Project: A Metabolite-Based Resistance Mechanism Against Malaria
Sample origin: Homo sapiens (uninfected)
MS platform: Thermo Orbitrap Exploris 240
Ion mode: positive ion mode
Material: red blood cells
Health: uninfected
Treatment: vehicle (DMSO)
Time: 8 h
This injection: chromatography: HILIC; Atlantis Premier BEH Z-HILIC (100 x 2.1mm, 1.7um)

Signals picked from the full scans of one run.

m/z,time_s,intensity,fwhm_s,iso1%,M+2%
270.192,600,7.7e4,9,-,-
137.046,600,7.0e4,116,-,-
191.114,600,6.9e4,9,-,-
153.066,600,6.5e4,8,-,-
262.128,600,6.1e4,8,-,-
191.040,600,5.3e5,12,6,-
234.121,600,4.8e5,7,11,-
84.044,600,4.5e5,9,6,-
101.071,600,1.7e5,9,-,-
256.175,600,1.4e5,258,-,-
151.047,600,1.3e5,7,-,-
477.161,600,1.0e5,7,-,-
337.109,600,8.9e4,7,-,-
385.174,600,8.4e4,9,-,-
293.084,600,8.2e4,7,-,-
438.378,600,8.1e4,232,-,-
125.071,600,6.5e4,168,-,-
167.021,600,6.2e4,6,-,-
114.066,601,4.5e5,7,6,-
247.108,601,1.9e5,8,12,-
492.125,601,1.8e5,6,13,-
346.056,601,1.8e5,9,-,-
148.073,601,1.7e5,8,-,-
514.107,601,1.7e5,7,16,-
371.046,601,1.4e5,9,-,-
252.144,601,1.4e5,11,-,-
315.127,601,1.3e5,7,-,-
152.031,601,1.2e5,7,-,-
495.133,601,9.3e4,8,-,-
503.173,601,9.2e4,9,23,-
682.158,601,7.3e4,7,26,-
499.143,601,5.8e4,7,-,-
200.130,601,5.5e4,12,-,-
194.117,602,4.1e5,7,-,-
263.082,602,3.3e5,8,12,7
331.092,602,9.9e4,8,-,-
290.965,602,7.6e4,12,-,-
306.939,602,5.7e4,12,-,-
359.091,603,1.2e5,10,-,-
238.077,603,8.1e4,13,-,-
118.086,604,4.5e5,13,-,-
75.093,605,6.8e4,193,-,-
114.066,607,4.1e5,10,-,-
143.154,607,1.3e5,41,-,-
72.081,610,3.0e5,18,-,-
102.128,610,2.8e5,102,-,-
182.165,610,2.2e5,32,-,-
115.123,611,4.8e5,108,-,-
113.107,611,4.8e5,98,-,-
114.091,611,1.6e5,237,-,-
156.149,611,9.8e4,166,-,-
494.811,612,1.4e5,7,17,-
210.196,612,1.0e5,135,-,-
231.977,612,7.0e4,7,-,-
303.883,612,6.9e4,7,-,-
470.811,612,5.6e4,7,-,-
130.159,613,3.3e5,101,-,-
88.075,613,2.3e5,27,6,-
191.139,613,8.5e4,15,-,-
74.094,613,6.1e4,4,-,-
279.093,613,5.5e4,220,-,-
318.025,613,6.6e4,6,-,-
177.024,614,2.2e5,10,-,-
87.055,614,1.6e5,7,-,-
134.064,614,1.3e5,8,16,-
284.106,614,1.0e5,8,-,-
192.998,614,9.5e4,10,-,-
236.079,615,4.9e5,6,7,6
118.086,615,4.3e5,45,-,-
220.105,615,4.2e5,6,12,3
194.117,615,4.1e5,11,-,-
280.092,615,2.7e5,6,-,-
184.180,615,2.6e5,7,-,-
296.065,615,2.3e5,5,-,-
263.082,615,1.2e5,5,-,-
104.107,615,5.6e4,25,-,-
388.254,615,5.5e4,237,-,-
144.138,616,7.6e4,135,-,-
171.149,617,2.2e5,12,-,-
110.057,617,1.0e5,8,-,-
103.123,617,6.8e4,83,-,-
114.066,618,3.9e5,370,-,-
116.107,618,1.1e5,197,-,-
159.149,620,5.9e4,178,-,-
182.165,621,2.0e5,122,-,-
284.206,621,1.3e5,285,-,-
184.181,622,2.6e5,147,-,-
890.705,627,5.5e4,6,-,-
170.092,627,5.8e4,16,-,-
194.117,628,3.6e5,6,-,-
143.154,628,1.1e5,174,-,-
157.133,628,1.0e5,253,-,-
194.117,635,3.5e5,6,-,-
64.016,635,2.0e5,104,-,-
323.144,638,2.5e5,9,13,-
255.101,638,2.4e5,8,10,-
344.091,638,6.2e4,9,-,-
230.113,639,4.2e5,8,9,-
195.080,643,2.8e5,8,6,-
274.092,645,4.0e5,8,12,-
375.223,645,2.4e5,9,15,-
292.102,645,9.7e4,8,-,-
314.084,645,9.5e4,8,-,-
194.117,647,3.4e5,7,-,-
159.076,651,2.5e5,8,9,-
198.085,651,1.9e5,7,-,-
841.110,651,5.7e4,6,-,-
112.087,652,1.8e5,12,-,-
348.070,652,1.5e5,19,12,-
890.528,652,6.6e4,15,-,-
841.389,655,6.3e4,9,-,-
146.165,658,5.6e5,15,8,-
194.117,658,4.1e5,10,-,-
72.081,658,2.5e5,7,-,-
192.024,658,1.6e5,9,-,-
841.166,658,5.4e4,5,-,-
153.077,659,5.0e5,8,-,-
312.116,659,8.5e4,7,-,-
227.034,659,5.9e4,9,-,-
130.050,660,4.2e5,7,8,-
84.044,660,1.8e5,8,-,-
102.055,660,1.3e5,7,-,-
374.301,660,1.1e5,16,24,-
207.998,660,6.5e4,9,-,-
351.033,660,6.4e4,7,-,-
185.165,660,6.1e4,191,-,-
246.977,660,5.8e4,9,-,-
154.134,660,5.8e4,7,-,-
132.077,660,5.8e4,7,-,-
797.105,664,6.8e4,7,-,-
216.063,666,4.7e5,7,7,-
238.045,666,8.4e4,7,-,-
194.117,667,3.5e5,8,-,-
303.883,669,7.5e4,10,-,-
375.321,676,1.9e5,199,-,-
118.122,676,6.7e4,272,-,-
841.556,678,8.0e4,7,-,-
841.445,679,6.6e4,17,-,-
287.244,680,5.3e5,8,17,-
194.117,680,3.7e5,7,-,-
346.047,680,1.5e5,8,14,-
797.053,680,7.3e4,5,-,-
330.073,681,4.9e5,9,11,5
146.165,681,3.4e5,11,10,-
890.824,681,6.3e4,17,-,-
841.334,682,9.3e4,12,-,-
352.055,682,8.1e4,10,-,-
797.000,683,1.1e5,4,-,-
797.159,683,1.1e5,4,-,-
891.000,683,5.8e4,11,-,-
194.117,685,3.5e5,19,-,-
344.227,687,6.9e4,308,-,-
309.129,689,9.7e4,9,15,-
303.883,689,7.8e4,8,-,-
494.811,689,1.5e5,7,-,-
252.107,689,6.6e4,7,-,-
457.168,692,5.6e5,9,18,10
97.076,693,8.4e4,289,-,-
240.180,695,1.5e5,274,-,-
474.103,696,1.1e5,7,-,-
179.630,697,1.7e5,6,-,-
841.334,698,1.5e5,6,-,-
797.106,698,7.3e4,15,-,-
759.451,698,5.5e4,7,-,-
797.370,699,7.8e4,10,-,-
69.045,699,7.5e4,306,-,-
890.588,700,1.4e5,5,-,-
841.166,700,1.4e5,4,-,-
708.510,701,6.9e4,46,-,-
796.841,701,5.6e4,6,-,-
113.107,702,4.3e5,6,-,-
394.352,703,6.0e4,259,-,-
113.107,704,4.1e5,7,-,-
194.117,704,3.5e5,5,-,-
891.059,704,8.6e4,11,-,-
797.317,704,6.9e4,8,-,-
102.127,705,2.8e5,221,-,-
357.234,705,1.5e5,15,-,-
840.999,705,8.5e4,17,-,-
411.296,705,7.9e4,21,-,-
364.342,705,6.6e4,210,-,-
140.996,705,5.5e4,196,-,-
796.948,706,9.4e4,6,-,-
446.260,706,7.2e4,7,-,-
206.650,707,9.1e4,19,-,-
179.627,707,8.4e4,14,-,-
306.093,708,8.2e4,7,-,-
358.246,709,2.8e5,14,-,-
292.096,709,1.5e5,7,-,-
841.668,709,1.3e5,7,-,-
251.185,709,9.0e4,302,-,-
490.250,709,7.0e4,7,-,-
860.836,709,5.5e4,7,-,-
841.278,710,2.1e5,6,-,-
797.212,710,2.1e5,4,-,-
83.060,710,2.1e5,352,-,-
372.039,710,9.5e4,16,-,-
428.027,710,7.9e4,16,-,-
457.175,710,6.4e4,12,-,-
448.979,710,6.4e4,10,-,-
